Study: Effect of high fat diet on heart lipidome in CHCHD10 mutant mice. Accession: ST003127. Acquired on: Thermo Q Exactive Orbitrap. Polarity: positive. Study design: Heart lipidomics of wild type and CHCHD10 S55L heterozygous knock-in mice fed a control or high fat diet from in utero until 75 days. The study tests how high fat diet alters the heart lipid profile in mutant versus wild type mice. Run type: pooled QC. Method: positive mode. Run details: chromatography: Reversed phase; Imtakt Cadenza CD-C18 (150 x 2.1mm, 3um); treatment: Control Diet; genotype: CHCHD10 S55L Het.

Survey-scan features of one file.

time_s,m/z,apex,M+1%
722,951.533,6.7e5,49
722,606.475,9.6e5,37
730,673.500,3.8e5,-
732,300.271,6.2e5,21
733,852.552,7.6e5,57
733,774.563,5.1e5,48
733,882.527,4.2e5,-
735,802.536,5.0e5,50
736,702.506,8.3e5,-
737,703.509,3.8e5,-
739,793.497,3.1e6,47
739,816.483,4.7e5,-
739,788.542,3.9e6,-
739,337.273,3.2e6,23
739,771.515,1.7e6,47
740,753.503,3.8e5,-
740,789.545,1.9e6,30
740,815.479,9.2e5,-
740,809.466,4.6e5,-
749,802.593,1.9e6,44
749,594.448,6.5e5,32
749,862.557,5.2e5,68
749,778.535,4.0e5,-
750,360.322,1.1e6,21
750,338.362,9.3e5,-
750,675.735,5.2e5,-
752,321.314,6.2e6,27
752,303.304,1.3e6,29
752,282.278,4.9e5,-
752,422.293,4.6e5,36
752,355.367,4.3e5,39
753,339.288,4.3e5,29
754,547.518,9.2e5,31
754,649.659,4.3e5,45
755,854.492,1.6e6,49
755,832.510,6.1e6,55
755,876.473,6.2e5,48
756,312.325,5.5e5,23
757,441.296,4.1e5,-
759,512.466,1.1e6,34
762,673.500,3.9e5,-
762,612.162,5.2e5,-
763,752.520,5.9e5,43
764,774.563,5.5e5,52
765,640.514,4.1e5,45
766,900.558,1.3e6,50
766,905.513,8.2e5,55
766,858.526,4.8e5,-
766,642.529,4.1e5,-
767,826.594,2.0e6,49
767,800.578,1.7e6,46
767,883.531,4.7e5,45
768,623.504,6.4e5,49
769,828.552,7.8e6,55
769,419.314,9.4e5,31
769,798.563,8.6e5,49
769,668.545,7.2e5,-
769,620.491,5.3e5,35
769,848.577,4.9e5,53
769,822.564,4.5e5,-
769,851.538,4.9e5,34
770,552.196,3.9e5,48
770,778.536,1.8e6,50
770,850.534,9.4e5,-
770,824.577,8.8e5,53
770,796.547,4.1e5,-
770,666.529,4.0e5,-
774,802.594,1.6e6,-
774,576.465,4.3e5,37
775,803.597,7.5e5,30
775,671.485,4.3e5,44
780,612.162,6.0e5,52
780,728.521,1.4e6,46
780,808.510,1.0e6,48
785,970.491,1.5e6,75
785,821.530,5.9e5,39
785,339.288,5.5e5,-
785,645.469,4.0e5,46
785,385.273,3.9e5,27
786,900.550,1.7e6,57
786,843.512,1.1e6,51
786,956.475,6.6e5,69
787,869.371,2.9e6,58
787,838.557,1.9e6,49
787,891.352,1.5e6,59
787,886.397,1.3e6,57
787,907.326,8.6e5,59
787,914.429,5.1e5,57
790,876.557,5.3e5,51
790,881.512,3.8e5,48
792,927.533,1.7e6,-
792,702.505,8.4e5,-
792,949.515,8.1e5,53
793,928.537,8.2e5,-
793,944.560,4.2e5,-
794,313.329,5.9e5,-
796,312.325,2.8e6,-
796,854.567,5.8e5,57
796,1169.713,8.8e5,64
797,1191.696,4.4e5,74
798,754.536,3.7e6,47
801,1153.718,1.8e6,70
802,1175.700,9.4e5,73
803,717.553,8.4e5,41
805,800.577,7.8e5,50
806,786.505,1.5e6,50
812,858.526,6.3e5,53
812,770.501,4.8e5,26
813,764.543,9.2e5,41
814,747.515,7.1e5,44
814,311.257,5.3e5,-
815,800.518,1.5e6,-
815,769.497,1.1e6,-
815,826.593,5.7e5,54
817,801.521,7.7e5,-
819,814.557,8.6e5,-
819,1179.734,5.3e5,-
820,834.525,4.0e5,58
820,820.514,3.8e5,38
822,815.561,5.1e5,38
822,812.556,5.8e5,39
822,1180.736,3.8e5,-
823,876.548,7.1e6,-
823,608.463,3.6e6,35
823,802.533,3.4e6,50
823,884.540,3.2e6,55
823,892.522,1.5e6,71
823,878.557,1.4e6,-
823,906.520,1.1e6,-
823,452.518,1.0e6,37
823,819.511,9.4e5,-
823,818.507,8.1e5,-
823,628.612,4.0e5,-
823,887.509,4.0e5,-
823,630.445,3.8e5,-
825,877.552,3.7e6,-
825,961.526,6.3e5,62
825,907.525,6.4e5,-
827,546.487,7.7e5,-
827,774.563,5.6e5,49
829,788.541,2.5e6,-
829,599.502,1.9e6,44
829,905.513,1.4e6,-
829,623.502,1.3e6,-
829,842.507,9.6e5,55
829,826.533,3.8e6,52
829,793.497,1.4e6,49
829,771.515,7.8e5,-
831,900.557,2.0e6,62
831,789.545,1.1e6,-
831,883.530,7.0e5,-
831,326.341,6.4e5,29
832,624.505,6.2e5,-
832,815.478,4.0e5,-
832,927.495,4.0e5,-
833,836.520,1.3e6,56
834,880.582,3.6e6,55
835,697.523,1.2e6,-
838,698.527,6.2e5,-
839,649.518,5.1e5,65
839,931.528,5.8e5,61
839,909.546,3.9e5,47
840,678.505,3.3e6,42
840,926.573,1.0e6,66
841,882.589,7.2e5,-
842,775.537,8.7e5,-
842,375.175,5.4e5,20
843,755.519,1.3e6,54
843,811.483,1.7e6,45
843,874.651,4.1e5,58
845,339.288,7.2e6,20
845,773.530,7.0e6,50
845,337.273,6.0e6,23
845,817.494,2.1e6,68
845,960.614,7.3e5,66
846,590.480,4.5e5,43
848,798.562,4.5e5,-
849,824.580,4.7e5,-
850,704.520,8.0e6,41
850,762.505,1.4e6,-
850,852.474,5.4e5,-
850,726.501,4.1e5,-
850,772.548,4.0e5,-
852,494.565,4.6e5,-
853,723.538,4.2e6,45
853,776.517,1.3e6,50
853,889.617,9.4e5,-
853,800.578,8.4e5,63
853,739.514,8.2e5,66
853,875.608,4.5e5,-
855,937.527,2.7e6,46
855,910.506,7.7e5,-
856,985.674,1.1e6,-
856,1040.638,9.7e5,-
856,921.541,8.6e5,-
856,842.561,7.2e5,-
857,874.604,1.0e6,-
857,989.537,8.6e5,-
857,841.552,1.6e6,111
857,888.621,1.3e6,-
857,728.522,1.2e6,-
857,914.519,1.1e6,-
857,856.507,1.1e6,-
857,434.760,7.0e5,-
858,768.553,2.0e6,40
858,920.538,1.9e6,-
858,1039.630,1.5e6,-
858,850.041,1.2e6,-
860,853.052,3.0e6,-
860,705.552,2.3e6,-
860,871.524,1.3e6,-
862,849.541,1.1e6,-
864,624.482,7.0e5,-
864,822.525,6.9e5,-
864,788.556,6.3e5,-
865,736.490,1.8e6,46
865,826.591,8.3e5,-
865,719.566,5.0e5,-
865,549.486,4.9e5,-
865,858.517,4.6e5,-
867,903.493,1.6e6,52
867,796.514,7.3e5,-
867,706.556,6.7e5,-
867,976.761,4.8e5,-
868,897.485,2.5e6,56
868,774.564,9.4e5,49
868,1046.616,8.1e5,-
868,818.508,7.5e5,-
868,706.527,4.3e5,-
868,817.495,3.9e5,-
869,802.534,3.2e6,48
871,623.501,5.3e5,-
871,389.345,4.5e5,-
871,576.504,4.3e5,-
872,546.487,4.8e5,-
872,819.511,4.7e5,-
874,812.520,8.4e6,48
874,738.505,2.5e6,47
875,375.175,7.1e5,14
875,742.536,6.8e5,40
875,798.562,6.6e5,46
875,930.602,4.5e5,-
876,371.315,5.8e6,-
876,923.499,3.4e6,53
876,929.510,1.5e6,-
876,388.341,1.3e6,-
876,727.573,1.2e6,36
876,1072.629,8.1e5,71
876,823.547,5.7e5,61
876,931.517,3.8e5,-
878,840.572,2.2e6,47
878,906.598,1.8e6,60
878,770.510,1.4e6,61
878,802.592,1.1e6,64
878,846.530,8.2e5,-
878,786.495,5.2e5,-
878,387.288,5.1e5,42
878,338.341,4.6e5,-
878,340.292,4.5e5,-
878,801.581,4.3e5,-
878,861.500,4.1e5,62
879,730.482,5.6e5,-
881,826.534,8.9e5,58
881,688.490,4.4e5,48
882,784.486,3.5e6,46
882,800.461,8.5e5,52
882,930.514,8.2e5,-
882,790.572,6.9e5,-
882,816.575,6.5e5,54
882,821.529,4.9e5,-
883,752.518,6.1e6,42
883,768.492,1.4e6,37
883,834.599,7.7e5,-
883,928.588,6.5e5,62
883,724.543,5.2e5,-
883,651.533,3.9e5,35
888,429.372,8.2e6,33
888,447.346,5.5e5,25
889,815.536,3.8e5,-
891,879.495,1.0e6,47
891,689.557,5.4e5,39
891,617.513,4.1e5,-
892,704.521,5.5e6,45
892,857.515,5.1e6,48
892,784.511,3.7e6,48
892,873.482,6.6e5,-
892,816.545,6.4e5,-
892,838.535,4.8e5,-
893,835.530,5.5e6,52
893,814.600,3.9e5,-
895,863.509,4.8e5,-
896,788.557,2.4e6,42
896,794.509,2.1e6,55
896,913.524,1.3e6,-
896,864.617,1.2e6,57
896,422.761,4.7e5,-
896,833.510,4.1e5,-
897,806.690,1.5e6,-
897,806.712,1.0e6,-
897,686.180,7.7e5,53
897,804.046,7.0e5,-
897,890.520,6.6e5,-
897,613.270,5.4e5,-
899,817.558,1.1e6,71
899,825.537,7.9e5,-
899,965.541,5.1e5,-
900,810.525,5.4e6,54
900,832.508,9.4e5,-
900,896.533,8.7e5,86
900,914.531,8.5e5,-
900,850.604,8.2e5,-
900,899.496,5.0e5,-
900,677.555,5.0e5,-
902,861.545,5.8e6,56
902,829.052,1.8e6,-
902,1015.635,1.1e6,50
902,961.674,7.2e5,97
903,714.505,5.6e5,-
904,883.529,4.3e6,55
904,372.318,1.6e6,-
904,549.487,9.6e5,22
904,803.598,4.7e5,-
904,738.530,4.0e5,-
906,712.488,9.0e5,-
906,905.507,5.2e5,-
907,626.213,1.3e6,57
908,818.566,6.8e6,53
908,854.564,3.6e6,57
910,764.558,6.5e6,45
910,818.508,1.6e6,60
910,647.502,1.2e6,-
910,784.586,1.1e6,-
910,870.538,9.6e5,53
910,752.518,6.3e5,-
910,600.505,5.9e5,-
910,796.514,3.9e5,-
911,802.534,6.3e6,51
911,826.476,3.2e6,49
911,769.554,4.0e5,-
913,792.516,3.3e6,47
913,482.456,7.4e5,-
913,780.494,6.4e5,-
913,859.528,3.8e5,-
914,464.445,1.4e6,50
914,832.483,1.2e6,53
914,692.521,1.1e6,45
914,639.501,7.6e5,32
914,504.438,4.4e5,52
914,483.460,3.9e5,-
915,727.514,7.0e5,57
915,989.619,4.6e5,-
917,760.512,6.1e6,45
917,711.540,4.1e6,37
917,366.372,2.9e6,31
917,721.584,2.4e6,45
917,826.595,1.0e6,53
917,632.527,9.5e5,39
917,569.363,7.2e5,43
917,618.511,6.8e5,36
917,814.495,6.4e5,-
917,392.287,3.8e5,-
918,790.571,5.1e6,53
918,638.498,1.8e6,-
918,553.388,1.4e6,36
918,1103.676,5.2e5,-
918,643.453,4.0e5,-
919,447.346,7.3e5,-
919,766.535,5.6e5,-
919,776.460,4.9e5,-
919,703.571,4.6e5,-
921,760.485,1.8e6,-
921,824.576,8.9e5,-
921,533.414,7.2e5,-
921,664.513,4.9e5,-
921,339.289,4.1e5,-
921,607.492,4.1e5,-
922,991.635,1.8e6,-
922,885.548,1.7e6,-
922,889.524,1.5e6,51
922,340.356,9.4e5,-
922,842.588,5.8e5,-
922,758.219,4.5e5,-
922,597.486,4.5e5,-
924,810.600,1.4e6,61
924,328.302,5.5e5,-
924,814.535,4.2e5,-
925,786.527,3.1e6,46
925,872.533,1.1e6,-
926,814.572,8.3e6,57
926,1184.840,1.6e6,99
926,840.622,1.4e6,-
926,866.520,1.0e6,-
928,805.050,2.2e6,-
928,1195.328,1.0e6,116
928,569.540,1.0e6,-
929,793.558,2.1e6,96
930,878.573,8.5e6,49
930,783.473,2.6e6,-
930,883.531,1.5e6,67
930,801.539,9.6e5,96
